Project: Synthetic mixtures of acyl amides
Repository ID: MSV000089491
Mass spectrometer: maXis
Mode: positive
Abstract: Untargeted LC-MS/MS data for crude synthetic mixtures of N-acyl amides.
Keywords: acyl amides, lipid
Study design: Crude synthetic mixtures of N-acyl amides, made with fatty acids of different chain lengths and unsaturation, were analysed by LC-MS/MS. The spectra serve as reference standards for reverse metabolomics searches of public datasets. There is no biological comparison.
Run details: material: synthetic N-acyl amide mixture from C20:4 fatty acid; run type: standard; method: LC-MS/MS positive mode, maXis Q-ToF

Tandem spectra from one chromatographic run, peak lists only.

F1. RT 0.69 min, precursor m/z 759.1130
* 121.065; 40
* 122.068; 3
* 138.091; 15
* 139.094; 2
* 477.993; 2
* 540.003; 2
* 622.029; 100
* 623.034; 10
* 624.038; 2

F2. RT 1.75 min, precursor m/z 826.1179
* 146.061; 5
* 159.092; 2
* 188.071; 34
* 189.074; 3
* 205.097; 14
* 622.028; 100
* 623.026; 8
* 624.036; 2

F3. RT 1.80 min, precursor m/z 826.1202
* 130.066; 2
* 146.061; 2
* 188.070; 40
* 189.076; 3
* 205.098; 10
* 206.102; 3
* 622.030; 100
* 623.030; 18

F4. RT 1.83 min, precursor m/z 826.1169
* 146.062; 4
* 188.071; 38
* 189.073; 3
* 205.099; 12
* 206.104; 2
* 622.030; 100
* 623.031; 14
* 624.042; 3

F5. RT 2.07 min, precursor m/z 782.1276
* 144.081; 100
* 145.083; 11
* 161.107; 20
* 162.112; 5
* 622.026; 18

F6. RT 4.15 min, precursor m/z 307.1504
* 146.059; 8
* 147.026; 31
* 160.076; 10
* 165.027; 7
* 166.031; 11
* 178.032; 45
* 179.036; 7
* 189.037; 8
* 192.048; 32
* 215.130; 7
* 216.139; 12
* 220.043; 100
* 221.046; 14
* 222.042; 6
* 231.086; 21
* 233.053; 6
* 234.057; 31
* 245.098; 10
* 248.111; 26
* 290.123; 60
* 291.127; 12
* 307.150; 14

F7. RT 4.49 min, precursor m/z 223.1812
* 117.068; 5
* 124.063; 5
* 152.096; 36
* 154.121; 10
* 154.159; 18
* 195.182; 4
* 206.154; 9
* 223.182; 100

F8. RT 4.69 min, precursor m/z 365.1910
* 143.075; 7
* 144.080; 13
* 175.023; 10
* 192.050; 18
* 193.046; 19
* 208.041; 5
* 209.078; 6
* 220.043; 7
* 232.047; 7
* 234.058; 21
* 235.054; 100
* 236.057; 16
* 246.059; 8
* 251.084; 11
* 330.146; 5
* 347.181; 17
* 348.184; 6
* 365.189; 24

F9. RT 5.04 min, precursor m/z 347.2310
* 121.065; 17
* 144.082; 15
* 183.099; 6
* 347.232; 100

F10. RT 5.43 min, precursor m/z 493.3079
* 84.083; 3
* 123.041; 4
* 137.095; 6
* 144.081; 100
* 145.084; 8
* 151.075; 4
* 179.143; 12
* 191.112; 4
* 220.172; 28
* 221.176; 6
* 234.185; 13
* 235.050; 5
* 235.192; 5
* 253.100; 4
* 257.202; 14
* 271.201; 5
* 281.185; 4
* 352.252; 4
* 362.237; 11
* 363.242; 30
* 364.243; 5
* 493.314; 6

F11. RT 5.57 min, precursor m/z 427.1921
* 112.081; 6
* 138.067; 5
* 144.081; 100
* 145.086; 10
* 181.085; 4
* 183.064; 6
* 284.119; 21
* 285.118; 7
* 295.156; 5
* 310.103; 7
* 410.280; 5
* 425.173; 6
* 427.189; 11

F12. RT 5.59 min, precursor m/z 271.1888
* 88.079; 5
* 97.064; 4
* 105.069; 5
* 106.089; 6
* 123.080; 4
* 131.085; 5
* 159.119; 5
* 174.102; 4
* 256.266; 23
* 271.189; 100

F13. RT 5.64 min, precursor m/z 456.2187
* 110.072; 4
* 112.087; 3
* 121.064; 15
* 130.063; 8
* 144.082; 100
* 145.086; 8
* 150.092; 5
* 156.076; 5
* 157.078; 7
* 161.098; 4
* 171.090; 7
* 184.087; 24
* 196.087; 91
* 197.089; 15
* 300.149; 7
* 313.143; 63
* 314.149; 15
* 315.152; 3
* 327.159; 18
* 339.160; 18
* 340.166; 6
* 456.218; 31

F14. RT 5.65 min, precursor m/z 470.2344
* 117.070; 4
* 121.062; 6
* 132.105; 6
* 143.075; 6
* 144.081; 96
* 145.088; 12
* 165.051; 4
* 177.093; 4
* 184.087; 100
* 185.090; 11
* 205.085; 7
* 205.118; 5
* 210.101; 4
* 212.086; 4
* 223.093; 6
* 327.158; 65
* 328.136; 7
* 328.160; 16
* 339.138; 5
* 344.297; 5
* 430.261; 4
* 470.234; 31

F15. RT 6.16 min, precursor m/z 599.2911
* 121.064; 12
* 144.082; 24
* 193.087; 5
* 195.100; 7
* 209.076; 7
* 210.104; 11
* 235.095; 5
* 237.111; 5
* 255.122; 5
* 295.115; 5
* 325.140; 6
* 339.160; 34
* 340.169; 8
* 353.183; 5
* 456.220; 100
* 457.224; 38
* 458.225; 7
* 482.240; 18
* 599.293; 100

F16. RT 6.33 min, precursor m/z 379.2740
* 91.054; 4
* 95.085; 5
* 107.072; 11
* 120.083; 5
* 121.064; 70
* 122.067; 6
* 130.063; 4
* 143.072; 7
* 144.081; 12
* 158.096; 52
* 159.098; 10
* 168.080; 6
* 170.095; 4
* 186.092; 41
* 187.093; 12
* 199.150; 4
* 227.131; 19
* 260.237; 100
* 261.241; 25
* 262.255; 5

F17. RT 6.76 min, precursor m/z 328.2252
* 95.086; 4
* 109.100; 3
* 115.124; 4
* 131.088; 2
* 142.158; 91
* 143.162; 8
* 144.082; 6
* 185.202; 100
* 186.204; 12
* 197.082; 3

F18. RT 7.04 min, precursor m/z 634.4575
* 109.067; 3
* 113.070; 4
* 197.076; 3
* 291.127; 3
* 301.191; 4
* 313.192; 6
* 329.159; 4
* 331.201; 26
* 332.203; 5
* 348.231; 30
* 349.229; 5
* 398.312; 6
* 616.449; 4
* 632.434; 4
* 634.457; 100

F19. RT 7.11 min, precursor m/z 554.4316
* 95.060; 12
* 112.087; 7
* 123.041; 7
* 137.056; 2
* 144.081; 3
* 159.118; 2
* 166.096; 3
* 167.082; 3
* 179.068; 2
* 181.083; 3
* 211.095; 3
* 233.161; 3
* 251.176; 51
* 252.174; 6
* 253.107; 2
* 268.203; 64
* 269.205; 9
* 309.131; 3
* 323.147; 2
* 398.319; 7
* 536.427; 4
* 554.432; 100

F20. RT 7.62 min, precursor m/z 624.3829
* 131.085; 1
* 144.081; 2
* 178.032; 3
* 190.032; 3
* 192.049; 4
* 209.074; 3
* 285.221; 1
* 287.946; 1
* 393.976; 2
* 413.977; 2
* 455.987; 3
* 475.992; 3
* 477.989; 3
* 478.986; 1
* 493.290; 8
* 494.291; 3
* 495.288; 1
* 540.005; 11
* 558.017; 4
* 578.375; 2
* 622.029; 100
* 624.380; 3

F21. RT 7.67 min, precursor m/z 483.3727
* 95.060; 3
* 137.095; 3
* 143.075; 2
* 144.081; 100
* 145.084; 9
* 152.073; 2
* 181.086; 4
* 209.080; 2
* 237.109; 3
* 340.301; 75
* 341.304; 20
* 342.314; 12
* 343.320; 3
* 481.345; 6
* 483.374; 27

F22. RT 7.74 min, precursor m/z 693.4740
* 121.102; 3
* 123.043; 2
* 144.080; 2
* 211.095; 3
* 337.186; 2
* 344.296; 3
* 345.303; 2
* 393.123; 2
* 676.556; 3
* 677.578; 5
* 693.476; 100

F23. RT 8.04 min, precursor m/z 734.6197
* 121.065; 2
* 137.058; 2
* 144.083; 2
* 179.070; 2
* 197.079; 2
* 237.114; 2
* 342.280; 33
* 343.281; 9
* 344.294; 22
* 345.297; 8
* 358.312; 4
* 413.358; 5
* 415.371; 3
* 430.382; 2
* 699.589; 2
* 716.609; 100
* 717.612; 49
* 718.615; 14
* 719.608; 2
* 732.532; 3
* 732.606; 2
* 734.620; 7

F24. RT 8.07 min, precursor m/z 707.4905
* 121.066; 2
* 123.079; 2
* 137.059; 1
* 165.127; 2
* 179.108; 1
* 193.085; 1
* 197.079; 2
* 199.091; 3
* 199.145; 1
* 237.107; 2
* 241.160; 1
* 279.084; 1
* 301.212; 1
* 324.149; 1
* 337.204; 2
* 408.263; 2
* 704.534; 1
* 705.502; 1
* 705.544; 1
* 707.492; 100

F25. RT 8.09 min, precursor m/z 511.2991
* 93.070; 4
* 95.085; 3
* 105.070; 4
* 107.086; 3
* 109.102; 2
* 119.085; 4
* 121.103; 3
* 131.085; 2
* 133.102; 4
* 147.117; 4
* 149.006; 25
* 161.131; 3
* 166.033; 8
* 175.150; 3
* 180.048; 4
* 208.043; 100
* 209.046; 15
* 210.040; 5
* 225.070; 29
* 245.226; 2
* 269.226; 2
* 287.239; 3

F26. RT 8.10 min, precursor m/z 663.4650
* 121.102; 1
* 137.060; 1
* 144.077; 1
* 163.076; 1
* 179.067; 1
* 191.106; 1
* 207.058; 1
* 237.108; 1
* 293.137; 1
* 367.155; 1
* 661.338; 1
* 661.531; 1
* 663.465; 100

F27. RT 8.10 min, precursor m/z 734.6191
* 112.089; 2
* 144.083; 3
* 205.097; 2
* 209.079; 2
* 342.280; 22
* 343.284; 6
* 344.295; 35
* 345.298; 8
* 358.271; 4
* 358.313; 3
* 413.358; 3
* 415.374; 3
* 430.381; 2
* 698.595; 2
* 699.584; 4
* 716.608; 100
* 717.611; 59
* 718.617; 19
* 719.612; 3
* 732.528; 3
* 732.604; 21
* 734.618; 8

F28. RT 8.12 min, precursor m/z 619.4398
* 121.064; 1
* 123.044; 1
* 123.080; 1
* 144.081; 1
* 145.082; 1
* 287.948; 1
* 315.246; 2
* 329.960; 1
* 332.269; 4
* 333.270; 1
* 393.970; 2
* 413.976; 3
* 415.973; 2
* 455.986; 2
* 475.987; 1
* 477.989; 3
* 540.005; 7
* 558.014; 3
* 616.411; 1
* 616.474; 1
* 617.425; 1
* 619.438; 100

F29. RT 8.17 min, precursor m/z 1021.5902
* 121.102; 5
* 133.102; 4
* 175.147; 5
* 177.163; 4
* 191.180; 5
* 203.180; 16
* 208.043; 64
* 209.046; 6
* 225.070; 100
* 226.073; 10
* 245.225; 7
* 259.244; 5
* 269.228; 12
* 270.233; 5
* 287.238; 28
* 293.093; 4
* 361.161; 3
* 373.161; 6
* 375.176; 4
* 511.299; 80
* 512.303; 26
* 513.300; 5

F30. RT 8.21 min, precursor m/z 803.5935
* 116.071; 89
* 117.074; 6
* 119.085; 3
* 121.101; 3
* 133.102; 4
* 147.117; 2
* 171.118; 2
* 175.149; 2
* 184.096; 3
* 189.164; 3
* 198.113; 3
* 203.180; 12
* 245.227; 8
* 259.243; 3
* 264.160; 2
* 269.227; 9
* 287.238; 19
* 288.241; 4
* 356.295; 3
* 402.301; 100
* 403.305; 29
* 404.307; 4

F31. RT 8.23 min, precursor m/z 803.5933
* 116.071; 98
* 117.074; 6
* 119.085; 3
* 121.101; 3
* 133.102; 4
* 147.117; 3
* 171.117; 3
* 184.097; 4
* 189.164; 4
* 198.113; 3
* 203.180; 12
* 245.227; 9
* 252.160; 2
* 259.243; 3
* 269.227; 10
* 270.231; 2
* 287.238; 21
* 288.241; 5
* 356.296; 3
* 402.301; 100
* 403.304; 29
* 404.308; 4

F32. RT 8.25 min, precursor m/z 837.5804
* 116.071; 100
* 117.073; 6
* 121.101; 3
* 133.101; 4
* 150.059; 12
* 171.117; 4
* 175.148; 3
* 184.097; 4
* 189.164; 5
* 198.113; 3
* 203.180; 15
* 245.227; 8
* 259.242; 5
* 269.227; 12
* 287.237; 26
* 288.241; 5
* 356.295; 3
* 402.301; 99
* 403.304; 29
* 404.308; 4
* 436.291; 4
* 440.256; 5

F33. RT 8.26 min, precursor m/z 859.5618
* 424.283; 100
* 425.286; 31
* 426.290; 4
* 458.270; 31
* 459.273; 8
* 460.271; 3

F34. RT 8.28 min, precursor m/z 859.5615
* 116.070; 2
* 137.057; 3
* 181.085; 3
* 193.080; 1
* 221.115; 2
* 269.140; 1
* 402.305; 2
* 424.282; 100
* 425.286; 32
* 426.295; 4
* 455.190; 2
* 455.222; 2
* 456.225; 3
* 457.211; 2
* 458.272; 35
* 459.218; 4
* 459.271; 12
* 460.264; 3
* 461.234; 2
* 462.232; 2
* 463.261; 1
* 513.310; 2

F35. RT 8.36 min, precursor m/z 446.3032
* 97.064; 3
* 112.086; 3
* 131.084; 6
* 144.081; 27
* 145.087; 3
* 147.115; 4
* 203.143; 3
* 443.334; 73
* 444.335; 23
* 446.305; 100

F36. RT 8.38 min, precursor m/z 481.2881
* 81.071; 3
* 91.054; 3
* 93.069; 3
* 95.086; 4
* 105.069; 3
* 107.086; 2
* 119.086; 4
* 131.086; 3
* 133.102; 5
* 144.081; 10
* 159.117; 3
* 166.032; 4
* 171.119; 3
* 178.032; 100
* 179.036; 10
* 180.030; 5
* 195.059; 69
* 196.063; 6
* 203.181; 3
* 245.227; 2
* 287.236; 2
* 481.293; 3

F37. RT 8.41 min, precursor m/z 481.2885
* 105.068; 4
* 107.086; 7
* 119.088; 7
* 121.104; 8
* 123.042; 8
* 133.099; 6
* 137.057; 6
* 144.080; 13
* 145.100; 7
* 147.118; 5
* 166.028; 6
* 178.033; 100
* 179.037; 6
* 179.105; 5
* 180.047; 4
* 195.059; 59
* 195.094; 4
* 196.061; 10
* 203.177; 6
* 442.332; 6
* 443.320; 4
* 446.304; 8

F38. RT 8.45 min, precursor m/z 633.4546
* 123.041; 4
* 144.079; 2
* 150.130; 3
* 197.075; 2
* 209.081; 2
* 232.204; 2
* 234.223; 5
* 237.114; 2
* 307.122; 2
* 309.168; 2
* 326.216; 2
* 327.218; 9
* 328.222; 5
* 329.214; 2
* 345.230; 4
* 363.240; 2
* 589.436; 2
* 630.462; 3
* 631.306; 2
* 631.347; 3
* 631.449; 9
* 633.454; 100

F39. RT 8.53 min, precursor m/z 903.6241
* 120.081; 45
* 121.086; 4
* 121.097; 4
* 133.100; 5
* 137.058; 3
* 166.087; 100
* 167.089; 9
* 171.118; 4
* 175.149; 5
* 185.133; 3
* 189.164; 4
* 203.180; 10
* 245.228; 7
* 259.239; 3
* 269.228; 14
* 287.238; 25
* 288.241; 5
* 452.316; 18
* 453.318; 5
* 477.227; 4
* 477.344; 6
* 501.304; 4

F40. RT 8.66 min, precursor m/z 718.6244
* 344.296; 53
* 345.299; 13
* 346.302; 2
* 358.311; 4
* 359.315; 1
* 414.385; 1
* 415.370; 3
* 416.372; 1
* 432.396; 2
* 433.399; 1
* 700.614; 1
* 701.603; 2
* 702.604; 1
* 718.626; 100

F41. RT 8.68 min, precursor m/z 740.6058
* 455.368; 1
* 737.498; 1
* 740.607; 100

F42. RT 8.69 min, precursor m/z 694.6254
* 91.056; 1
* 144.082; 4
* 147.117; 2
* 195.102; 1
* 320.295; 31
* 321.299; 8
* 322.312; 2
* 334.308; 3
* 339.210; 3
* 344.295; 33
* 345.301; 8
* 358.309; 4
* 359.315; 1
* 369.307; 1
* 375.341; 2
* 391.372; 3
* 408.403; 1
* 409.402; 1
* 415.367; 1
* 677.599; 3
* 678.614; 3
* 694.626; 100

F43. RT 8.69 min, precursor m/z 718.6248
* 344.296; 66
* 345.299; 17
* 346.302; 2
* 358.311; 6
* 359.314; 2
* 414.385; 1
* 415.369; 4
* 416.373; 1
* 432.396; 3
* 433.399; 1
* 700.614; 2
* 701.603; 3
* 702.605; 1
* 718.625; 100

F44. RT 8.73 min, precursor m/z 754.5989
* 137.057; 5
* 201.164; 3
* 209.079; 4
* 265.201; 3
* 329.158; 3
* 344.295; 71
* 345.296; 15
* 358.313; 8
* 359.317; 4
* 372.324; 4
* 373.333; 3
* 375.339; 3
* 380.269; 7
* 415.366; 5
* 446.281; 3
* 718.623; 100
* 719.629; 44
* 720.633; 11
* 751.519; 3
* 752.502; 4
* 752.595; 3
* 754.600; 90

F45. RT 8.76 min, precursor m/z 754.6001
* 123.042; 6
* 137.057; 5
* 144.084; 6
* 193.081; 5
* 195.100; 5
* 209.078; 6
* 253.103; 5
* 309.133; 5
* 309.170; 6
* 344.295; 59
* 345.299; 15
* 358.314; 10
* 373.326; 5
* 415.370; 6
* 432.389; 5
* 469.316; 12
* 718.626; 100
* 719.629; 37
* 720.639; 8
* 751.520; 15
* 752.539; 6
* 754.604; 84

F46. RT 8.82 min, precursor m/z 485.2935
* 112.092; 11
* 123.041; 17
* 123.085; 10
* 137.058; 14
* 144.082; 100
* 145.084; 38
* 179.066; 12
* 181.083; 11
* 209.079; 12
* 238.113; 13
* 287.236; 10
* 297.131; 10

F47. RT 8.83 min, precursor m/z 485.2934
* 91.053; 3
* 93.068; 2
* 95.082; 2
* 109.064; 2
* 121.102; 2
* 123.041; 5
* 130.066; 2
* 132.080; 2
* 133.100; 4
* 143.077; 2
* 144.081; 100
* 145.084; 16
* 147.116; 2
* 161.108; 6
* 181.083; 3
* 184.173; 4
* 201.197; 3
* 203.178; 2
* 209.078; 3
* 287.235; 2
* 358.314; 4
* 483.306; 2

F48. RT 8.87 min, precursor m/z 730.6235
* 123.041; 7
* 137.059; 4
* 144.081; 12
* 145.082; 3
* 161.101; 2
* 179.101; 2
* 181.084; 2
* 197.082; 4
* 207.099; 3
* 283.117; 3
* 311.151; 5
* 341.152; 3
* 341.209; 2
* 344.295; 100
* 345.299; 27
* 358.309; 24
* 359.317; 5
* 401.353; 58
* 402.355; 16
* 413.356; 3
* 728.610; 2
* 730.624; 48

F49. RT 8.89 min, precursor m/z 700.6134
* 112.087; 2
* 121.062; 2
* 123.041; 4
* 144.083; 2
* 151.076; 2
* 181.085; 2
* 183.067; 1
* 193.086; 1
* 195.095; 2
* 221.114; 1
* 223.095; 1
* 251.087; 2
* 265.107; 2
* 271.116; 2
* 311.148; 1
* 323.151; 2
* 343.310; 2
* 355.279; 1
* 396.313; 2
* 398.318; 3
* 633.463; 2
* 700.615; 100

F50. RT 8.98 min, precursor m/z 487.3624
* 137.059; 2
* 144.081; 22
* 209.079; 2
* 283.124; 2
* 485.342; 4
* 487.360; 100

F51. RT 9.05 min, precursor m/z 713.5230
* 123.043; 3
* 137.059; 2
* 144.084; 1
* 157.103; 2
* 164.083; 2
* 179.068; 2
* 193.085; 1
* 195.100; 2
* 197.080; 2
* 209.077; 2
* 219.178; 2
* 223.094; 2
* 294.143; 2
* 295.150; 1
* 323.148; 2
* 344.294; 5
* 359.219; 2
* 677.431; 2
* 679.460; 4
* 710.437; 2
* 711.476; 2
* 713.523; 100

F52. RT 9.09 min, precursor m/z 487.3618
* 121.066; 3
* 123.043; 6
* 144.082; 3
* 145.084; 4
* 154.060; 2
* 165.091; 3
* 181.091; 3
* 197.081; 3
* 485.348; 6
* 487.363; 100

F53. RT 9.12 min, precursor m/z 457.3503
* 107.086; 4
* 111.081; 4
* 121.064; 12
* 123.041; 14
* 137.056; 4
* 144.083; 8
* 165.051; 4
* 179.068; 5
* 181.087; 4
* 193.088; 7
* 195.098; 6
* 197.077; 6
* 209.083; 5
* 235.133; 5
* 255.121; 4
* 263.119; 5
* 291.077; 5
* 305.167; 8
* 347.145; 8
* 455.212; 7
* 457.352; 100

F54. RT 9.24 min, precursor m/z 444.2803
* 79.053; 8
* 95.085; 9
* 121.062; 11
* 123.042; 18
* 123.077; 10
* 137.058; 15
* 138.067; 8
* 143.074; 16
* 144.081; 100
* 145.086; 13
* 159.121; 8
* 165.052; 8
* 177.089; 10
* 181.083; 11
* 183.065; 9
* 197.078; 8
* 246.218; 9
* 251.125; 10
* 255.118; 8
* 441.314; 14

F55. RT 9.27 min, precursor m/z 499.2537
* 123.043; 100
* 137.058; 61
* 139.073; 77
* 144.080; 64
* 145.100; 45
* 179.065; 50
* 179.106; 73
* 181.080; 67
* 195.099; 64
* 197.082; 98
* 209.083; 61
* 221.116; 45
* 223.094; 59
* 237.109; 44
* 251.127; 82
* 253.104; 45
* 293.133; 54
* 295.151; 64
* 445.367; 45
* 453.358; 51
* 463.278; 68
* 497.271; 48

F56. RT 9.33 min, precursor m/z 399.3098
* 84.083; 4
* 95.061; 12
* 112.088; 12
* 116.074; 9
* 121.061; 4
* 123.042; 5
* 144.082; 11
* 193.085; 9
* 209.080; 6
* 237.109; 7
* 253.099; 4
* 267.123; 9
* 397.177; 7
* 397.217; 6
* 397.328; 7
* 399.309; 100

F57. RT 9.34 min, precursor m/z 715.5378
* 105.074; 1
* 123.039; 2
* 144.081; 4
* 181.087; 2
* 195.099; 2
* 223.094; 2
* 251.123; 2
* 255.123; 2
* 341.159; 2
* 344.296; 10
* 351.175; 2
* 368.297; 2
* 397.183; 2
* 575.420; 4
* 601.435; 2
* 602.436; 2
* 615.442; 2
* 677.431; 2
* 713.346; 2
* 713.530; 4
* 713.642; 2
* 715.539; 100

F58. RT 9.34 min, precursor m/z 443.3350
* 119.088; 3
* 121.062; 4
* 123.043; 7
* 123.081; 5
* 144.082; 18
* 183.062; 3
* 197.078; 3
* 219.102; 3
* 235.134; 3
* 237.110; 6
* 254.146; 3
* 255.126; 4
* 310.312; 5
* 441.347; 4
* 443.335; 100

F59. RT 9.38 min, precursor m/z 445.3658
* 91.056; 3
* 144.080; 40
* 145.082; 5
* 237.112; 5
* 255.121; 6
* 313.164; 4
* 443.230; 4
* 443.334; 100
* 445.364; 39

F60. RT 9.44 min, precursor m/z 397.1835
* 95.061; 78
* 95.088; 36
* 109.101; 32
* 112.087; 100
* 116.071; 34
* 121.065; 75
* 123.044; 45
* 133.102; 34
* 181.086; 32
* 207.093; 28
* 209.079; 71
* 223.095; 55
* 267.119; 41
